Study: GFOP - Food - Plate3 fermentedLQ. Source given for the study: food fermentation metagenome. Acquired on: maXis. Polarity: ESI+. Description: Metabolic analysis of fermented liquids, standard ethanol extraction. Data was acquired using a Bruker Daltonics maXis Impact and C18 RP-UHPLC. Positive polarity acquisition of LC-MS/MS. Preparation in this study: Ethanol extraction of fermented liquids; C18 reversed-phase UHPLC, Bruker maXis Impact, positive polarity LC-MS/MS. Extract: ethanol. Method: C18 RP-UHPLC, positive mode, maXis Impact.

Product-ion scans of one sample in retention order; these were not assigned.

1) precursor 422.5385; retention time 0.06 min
[131.0031] 100, [149.0136] 81, [376.5172] 36, [297.4883] 31, [167.0219] 19, [327.4893] 18

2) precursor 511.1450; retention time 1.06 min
[223.0601] 100, [337.1046] 39, [224.0635] 15, [247.0616] 9, [195.0655] 8, [331.0811] 8, [338.1086] 7, [349.0883] 4

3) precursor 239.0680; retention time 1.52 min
[193.0023] 100, [147.0123] 96, [174.9919] 88, [221.0342] 82, [115.0149] 78, [156.0186] 72, [156.9813] 71, [203.0239] 67, [101.0240] 64, [110.9766] 47, [128.9862] 47, [106.0103] 43, [121.0161] 43, [133.0164] 33, [103.0058] 32, [185.0136] 30, [129.0533] 28, [161.0282] 27, [138.0091] 26, [112.0110] 26, [165.0089] 23, [159.0336] 19

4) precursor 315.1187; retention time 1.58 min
[169.0477] 100, [149.0604] 67, [105.0338] 19, [221.0338] 10, [150.0634] 9, [203.0231] 6, [170.0479] 5, [101.0242] 5, [86.0986] 5, [185.0581] 4, [147.0447] 4, [147.0142] 4

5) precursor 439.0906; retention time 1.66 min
[164.9842] 100, [293.0333] 87, [193.0159] 59, [246.9893] 32, [249.0426] 19, [218.9948] 17, [219.0330] 16, [291.0701] 15, [174.0004] 11, [175.0046] 11, [257.0092] 11, [221.0349] 10, [311.0452] 10, [134.9738] 9, [116.9627] 9, [265.0026] 9, [235.9991] 8, [347.0424] 8, [174.9732] 7, [203.0306] 7, [294.0363] 6, [148.9881] 6

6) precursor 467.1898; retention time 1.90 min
[467.1906] 100, [243.0852] 19, [244.0884] 11, [259.0608] 8, [203.0251] 6, [221.0316] 5, [287.0571] 5, [158.1001] 4, [305.1412] 4, [105.0341] 4, [245.0910] 4, [306.2075] 4, [315.0733] 4, [261.0634] 4, [231.1133] 4, [246.9924] 3

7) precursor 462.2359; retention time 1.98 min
[243.0842] 100, [265.1443] 13, [244.0896] 9, [247.1313] 5, [229.1203] 4, [201.1263] 4

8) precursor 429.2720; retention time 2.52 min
[203.1031] 100, [86.0980] 22, [199.1819] 17, [204.1038] 12, [70.0687] 5

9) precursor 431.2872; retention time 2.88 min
[171.1497] 100, [199.1456] 43, [86.0980] 28, [233.1486] 27, [185.1672] 13, [215.1419] 11, [72.0846] 9, [172.1526] 8, [147.0407] 8, [186.1212] 7, [120.0629] 5, [429.1987] 5, [213.1629] 5

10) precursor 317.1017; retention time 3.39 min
[149.0605] 100, [105.0342] 29, [165.0553] 25, [86.0980] 17, [150.0640] 11, [157.1359] 11, [123.0452] 7, [147.0436] 7

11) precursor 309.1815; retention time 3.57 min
[136.0766] 100, [193.0855] 26, [210.1104] 21, [151.0768] 18, [119.0487] 6, [137.0796] 5, [72.0821] 4, [123.0441] 4

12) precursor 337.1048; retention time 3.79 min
[120.0808] 100, [177.1048] 24, [337.1047] 18, [121.0851] 8, [178.1096] 4

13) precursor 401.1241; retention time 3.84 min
[251.0918] 100, [315.0853] 35, [181.0499] 19, [252.0946] 14, [309.0777] 12, [399.0713] 11, [326.0806] 10, [325.0678] 10, [340.0959] 10, [266.0564] 8, [316.0909] 8, [281.0809] 8, [235.0605] 7, [236.0690] 7, [302.0783] 6, [299.0540] 6, [253.0927] 6, [301.0714] 5, [190.0630] 4, [300.0622] 4

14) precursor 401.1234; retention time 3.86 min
[251.0918] 100, [315.0890] 33, [181.0507] 28, [399.0710] 17, [252.0967] 17, [309.0739] 16, [325.0716] 13, [300.0615] 12, [299.0575] 11, [235.0589] 11, [326.0726] 11, [236.0677] 9, [301.0739] 9, [383.0372] 9, [316.0920] 8, [254.0564] 8, [177.0588] 7, [340.0948] 7, [190.0625] 7, [229.1532] 6, [302.0758] 5, [147.0450] 5

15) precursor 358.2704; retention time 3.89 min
[86.0979] 100, [199.1817] 52, [163.0395] 15, [105.0333] 12, [207.0291] 11, [163.0779] 11, [245.1860] 10, [87.1016] 10, [137.0593] 8, [161.0620] 7, [164.0453] 6, [199.0891] 5, [135.0457] 5, [69.0721] 5, [227.1769] 5

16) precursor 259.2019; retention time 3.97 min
[86.0977] 100, [160.1336] 71, [72.0829] 44, [146.1196] 15, [161.1341] 6, [87.1018] 5

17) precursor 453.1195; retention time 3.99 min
[191.0347] 100, [301.0718] 26, [123.0443] 14, [259.0593] 14, [137.0248] 13, [163.0416] 12, [165.0524] 12, [411.1044] 11, [147.0451] 11, [207.0666] 10, [192.0392] 8, [153.0195] 7, [165.0202] 6, [343.0808] 6, [139.0378] 6, [313.0701] 5, [216.1244] 5, [317.0630] 5, [144.1004] 5, [412.1103] 4, [231.0645] 4

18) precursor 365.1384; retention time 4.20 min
[137.0599] 100, [365.1372] 11, [133.0654] 11, [163.0758] 10, [138.0634] 8, [131.0505] 5, [135.0803] 5, [151.0786] 5, [145.0625] 5, [177.0903] 5, [122.0386] 5, [103.0538] 4, [157.0673] 4

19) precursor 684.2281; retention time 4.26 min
[317.1020] 100, [165.0551] 78, [318.1066] 30, [123.0439] 10, [232.0989] 9, [147.0452] 7, [166.0597] 7, [622.0268] 6, [181.0508] 4, [299.0924] 4

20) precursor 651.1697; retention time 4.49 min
[447.1080] 100, [337.1069] 28, [448.1126] 24, [338.1068] 7, [651.1722] 5

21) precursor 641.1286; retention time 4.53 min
[641.1270] 100, [147.0445] 32, [516.1033] 20, [529.1136] 18, [207.0671] 12, [474.0956] 11, [315.0807] 10, [530.1121] 8, [151.0390] 6, [599.1199] 6, [613.1511] 6, [477.1256] 5, [613.1066] 5, [571.1202] 5, [475.0945] 5

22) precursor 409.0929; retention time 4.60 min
[409.0912] 100, [393.0603] 56, [394.0672] 28, [348.0622] 16, [364.0598] 11, [365.0674] 10, [395.0705] 7, [393.0056] 3, [351.0505] 3, [349.0652] 3, [379.0462] 3, [366.0678] 2, [380.0528] 2

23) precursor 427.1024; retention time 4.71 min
[381.0611] 100, [382.0640] 26, [297.0759] 13, [427.1007] 13, [325.0729] 9, [353.0648] 8, [326.0731] 5, [399.0710] 4

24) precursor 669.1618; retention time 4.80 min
[669.1605] 100, [622.0291] 38, [515.1000] 13, [474.0910] 7, [641.1646] 7, [557.1461] 7, [516.0992] 5, [544.1352] 5, [623.0286] 4, [167.0711] 4, [558.1371] 4, [599.1451] 3, [471.1098] 3, [381.0598] 3, [475.0970] 3, [472.1155] 3, [627.1496] 3, [601.1650] 2

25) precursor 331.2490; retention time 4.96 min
[149.0598] 100, [105.0344] 19, [150.0630] 11, [107.0863] 5, [315.0513] 4

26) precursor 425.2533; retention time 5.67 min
[425.2510] 100, [131.0016] 89, [149.0157] 83, [167.0249] 63, [180.9894] 48, [191.0797] 26

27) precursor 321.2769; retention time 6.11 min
[209.1513] 100, [321.2765] 12, [210.1541] 11, [127.0765] 6, [119.0857] 4, [246.9833] 4, [209.1082] 4

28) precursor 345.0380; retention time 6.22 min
[307.0639] 100, [309.0624] 48, [272.0942] 47, [271.0877] 31, [139.9906] 26, [105.0344] 25, [163.0753] 20, [308.0675] 20, [343.0402] 13, [289.0515] 11, [273.0945] 9, [141.9832] 9, [345.0360] 8, [243.0912] 5, [254.0843] 5

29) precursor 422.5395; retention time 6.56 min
[149.0129] 100, [131.0012] 83, [167.0227] 28, [221.0360] 22, [351.9601] 20

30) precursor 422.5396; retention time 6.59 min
[149.0122] 100, [131.0031] 87, [167.0246] 19, [376.5249] 14, [297.4904] 13, [308.4921] 13

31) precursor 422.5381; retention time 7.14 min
[149.0138] 100, [131.0035] 72, [293.2089] 54, [167.0241] 43, [275.2023] 20, [112.9926] 17, [81.0706] 16

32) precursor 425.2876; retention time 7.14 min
[425.2869] 100, [149.0129] 7, [131.0028] 6, [167.0243] 4, [152.9922] 2, [230.1349] 2

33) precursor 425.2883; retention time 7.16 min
[425.2876] 100, [149.0127] 23, [131.0032] 16, [167.0223] 8, [355.2184] 7, [58.9633] 4, [337.2102] 3

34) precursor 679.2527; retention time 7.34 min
[365.1365] 100, [337.1065] 63, [366.1400] 30, [338.1042] 6

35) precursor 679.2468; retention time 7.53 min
[365.1352] 100, [337.1066] 44, [366.1407] 27, [338.1072] 9, [622.0317] 6, [677.4017] 5

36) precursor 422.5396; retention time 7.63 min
[149.0142] 100, [131.0007] 76, [167.0240] 64, [420.2822] 34, [180.9959] 33, [112.9933] 32, [233.0741] 30, [297.9897] 28

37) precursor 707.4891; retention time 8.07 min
[707.4916] 100, [365.1392] 10, [366.1418] 3

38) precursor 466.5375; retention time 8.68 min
[466.5345] 100, [368.3531] 11, [332.1013] 5

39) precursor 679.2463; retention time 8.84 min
[365.1373] 100, [337.1041] 39, [366.1404] 19, [338.1054] 8, [367.1487] 4

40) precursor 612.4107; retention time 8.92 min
[612.4156] 100, [117.0925] 5, [283.2657] 5

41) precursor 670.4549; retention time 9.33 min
[670.4574] 100, [505.3333] 5, [337.1063] 5, [447.2958] 4, [311.2990] 4, [389.2525] 3, [622.0323] 3, [117.0923] 3, [667.3962] 3

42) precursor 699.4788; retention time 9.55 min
[699.4763] 100, [337.1048] 8, [175.1323] 5

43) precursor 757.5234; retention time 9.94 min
[757.5222] 100, [337.1101] 10, [755.4580] 4

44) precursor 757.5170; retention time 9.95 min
[757.5179] 100, [337.1044] 13, [755.4596] 8, [634.9001] 6, [563.3799] 4, [184.0762] 4, [389.2511] 4

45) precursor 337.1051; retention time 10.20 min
[337.1062] 100, [335.1877] 5, [264.8945] 5, [228.8989] 4

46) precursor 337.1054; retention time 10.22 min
[337.1057] 100, [228.8970] 3, [188.8781] 3

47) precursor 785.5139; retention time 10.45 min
[785.5150] 100, [337.1028] 7, [338.1025] 4, [763.0063] 3, [87.0452] 3, [649.4230] 3

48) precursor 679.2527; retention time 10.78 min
[365.1375] 100, [337.1050] 47, [366.1411] 25, [338.1098] 11

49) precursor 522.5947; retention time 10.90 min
[522.5984] 100, [190.9028] 12

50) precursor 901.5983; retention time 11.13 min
[901.5964] 100, [337.1110] 6, [899.1133] 5, [533.3325] 4, [649.4148] 4, [417.2378] 3, [899.6044] 3, [823.5330] 3, [87.0436] 3, [200.1195] 3, [591.3706] 3, [229.1457] 2, [475.2874] 2, [707.4434] 2, [766.4808] 2, [765.4947] 2, [881.5823] 2, [117.0878] 2

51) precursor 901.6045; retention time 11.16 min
[901.5983] 100, [337.1040] 10, [649.4171] 5, [765.4951] 5, [899.1160] 4, [823.5406] 4, [475.2907] 4, [707.4621] 3, [87.0479] 3, [157.1233] 3

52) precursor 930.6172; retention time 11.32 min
[930.6171] 100, [649.4173] 7, [707.4535] 5, [533.3318] 5, [765.4879] 5, [475.2892] 4, [928.6455] 4, [591.3778] 3, [337.1046] 3, [928.1525] 3, [200.1210] 3, [708.4682] 3, [235.1544] 3, [87.0446] 2, [766.5079] 2, [338.1030] 2, [823.5412] 2, [473.2737] 2, [881.5822] 2, [417.2256] 2

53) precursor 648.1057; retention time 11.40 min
[337.1055] 100, [648.1055] 18, [338.1074] 11

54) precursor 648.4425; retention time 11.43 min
[337.1055] 100, [648.4395] 24, [338.1087] 14

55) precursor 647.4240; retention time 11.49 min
[337.1053] 100, [647.4207] 30, [338.1078] 10

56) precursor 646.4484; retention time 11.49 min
[337.1053] 100, [338.1104] 5, [632.4218] 5

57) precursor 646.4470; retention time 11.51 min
[337.1048] 100

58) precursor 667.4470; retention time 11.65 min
[667.4454] 100, [337.1051] 13, [651.7625] 6, [409.2684] 6, [342.2207] 6, [160.0356] 5, [665.5589] 5, [158.0190] 5

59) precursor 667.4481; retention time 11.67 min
[667.4460] 100, [475.2898] 5, [337.1081] 4, [135.0045] 4, [652.1026] 4, [651.4268] 3, [207.0253] 3, [394.2437] 3, [158.9577] 3, [496.3316] 3, [651.7719] 3, [423.2647] 3, [539.8481] 3, [447.2885] 3

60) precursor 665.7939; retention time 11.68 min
[651.7676] 100, [136.0633] 95, [158.9666] 67, [651.4340] 65, [365.1401] 56, [481.8085] 56, [409.2543] 51, [337.1030] 50, [417.2383] 47, [385.2339] 45

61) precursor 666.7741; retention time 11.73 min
[666.7711] 100, [337.1035] 10, [591.3769] 7, [481.3120] 6, [652.4271] 5, [651.7692] 5, [649.4174] 5, [409.2759] 4, [331.2144] 4, [423.2634] 4, [510.3311] 4, [438.2923] 4, [651.4363] 4, [505.3398] 4, [467.3022] 4, [475.2905] 4, [338.1111] 4

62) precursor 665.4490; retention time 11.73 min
[651.7726] 100, [337.1059] 77, [467.3110] 59, [331.2090] 52, [351.2248] 51, [380.2504] 51, [158.9604] 50, [533.3363] 50, [447.2900] 45, [359.1991] 43, [409.7687] 41, [539.3541] 41, [505.3396] 40, [526.3386] 37

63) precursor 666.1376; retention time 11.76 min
[409.2627] 100, [447.2912] 81, [87.0458] 77, [505.3323] 63, [467.3099] 61, [496.8298] 61, [160.0362] 59, [652.1041] 59, [337.1055] 58, [371.2472] 57, [438.7896] 57
